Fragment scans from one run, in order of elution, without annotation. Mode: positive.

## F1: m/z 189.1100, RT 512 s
107.0608 27
121.0291 21
148.0873 43
149.0235 999
172.0875 101
173.0828 27

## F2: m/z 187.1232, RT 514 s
76.0078 29
83.0858 34
88.0217 326
120.8341 32
122.9645 206
123.9651 34
145.9803 45
187.1229 999

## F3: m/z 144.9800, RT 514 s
62.9295 206
103.9556 118
121.9661 999
144.9820 42

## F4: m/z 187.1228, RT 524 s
68.9847 14
83.0857 30
88.0215 135
122.9644 134
145.9801 22
187.1229 999

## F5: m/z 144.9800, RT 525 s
62.9295 198
103.9556 130
121.9662 999
144.9822 48

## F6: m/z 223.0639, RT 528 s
99.8665 460
203.9886 499
223.0645 999

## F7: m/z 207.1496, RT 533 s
115.9641 999
133.9747 289
142.9747 21
148.0867 32
148.1122 61
149.0598 28
165.1134 33
165.9917 62
166.0975 24
184.0020 71
190.0983 30
207.1496 290

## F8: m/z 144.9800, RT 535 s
62.9295 191
103.9556 132
121.9662 999
144.9823 49

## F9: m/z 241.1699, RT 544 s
106.9581 31
241.1699 999

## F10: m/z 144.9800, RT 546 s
62.9295 179
103.9556 146
120.9648 20
121.9661 999
144.9823 38

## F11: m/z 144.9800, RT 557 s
62.9295 174
103.9555 124
120.9648 20
121.9661 999
144.9823 50

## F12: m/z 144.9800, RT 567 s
62.9294 167
103.9555 131
121.9661 999
144.9822 40

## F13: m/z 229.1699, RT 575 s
228.1748 113
228.2323 129
229.1083 130
229.1701 999

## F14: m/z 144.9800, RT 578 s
62.9295 176
103.9555 125
120.9648 37
121.9661 999
144.9819 46

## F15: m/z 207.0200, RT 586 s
115.9640 999
133.9745 307
156.9905 24
165.9909 50
184.0009 103

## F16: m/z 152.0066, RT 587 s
88.0045 999
97.0101 788
100.0138 218
101.8892 139
111.0202 169

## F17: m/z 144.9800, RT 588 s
62.9294 188
103.9556 167
121.9661 999
144.9821 50

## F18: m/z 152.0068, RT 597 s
88.0043 999
89.0021 162
90.9721 79
97.0096 486
98.0072 100
100.0140 110
115.9643 139
133.9747 158

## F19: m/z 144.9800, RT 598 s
62.9295 178
103.9555 120
121.9662 999
144.9820 56

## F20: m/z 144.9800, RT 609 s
62.9294 220
103.9557 118
121.9661 999
144.9832 48

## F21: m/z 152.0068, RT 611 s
51.9679 53
52.0523 55
68.0497 70
88.0043 999
89.0019 290
97.0095 386
99.9284 70
100.0144 86
111.0200 283
111.9845 91
115.9641 298

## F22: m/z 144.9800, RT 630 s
62.9294 158
103.9556 109
121.9662 999
144.9825 48

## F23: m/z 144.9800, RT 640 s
62.9295 208
103.9555 143
121.9662 999
144.9819 30

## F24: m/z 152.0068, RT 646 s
68.0499 130
88.0043 999
97.0099 666
110.0608 133
111.0203 187
115.9642 186
116.0950 117

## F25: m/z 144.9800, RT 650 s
62.9295 229
103.9556 142
121.9662 999
144.9820 29

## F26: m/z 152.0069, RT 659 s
80.0662 110
88.0044 999
89.0028 89
97.0097 613
115.9643 223

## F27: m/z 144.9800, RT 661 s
62.9295 161
103.9557 142
121.9662 999
144.9821 26

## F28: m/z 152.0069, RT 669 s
50.9567 74
59.0495 96
88.0042 999
88.0342 108
89.0023 135
97.0095 815
111.0205 128
133.9756 142

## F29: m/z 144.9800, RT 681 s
62.9295 214
103.9555 142
121.9662 999
144.9824 22

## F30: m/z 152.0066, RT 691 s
88.0043 999
97.0097 175
100.0135 174
110.0713 127

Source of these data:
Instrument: Q Exactive
Material: standard mix
Method: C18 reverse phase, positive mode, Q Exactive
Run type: standard
Dataset: CMI - SEED - Cecum Metabolomics
Repository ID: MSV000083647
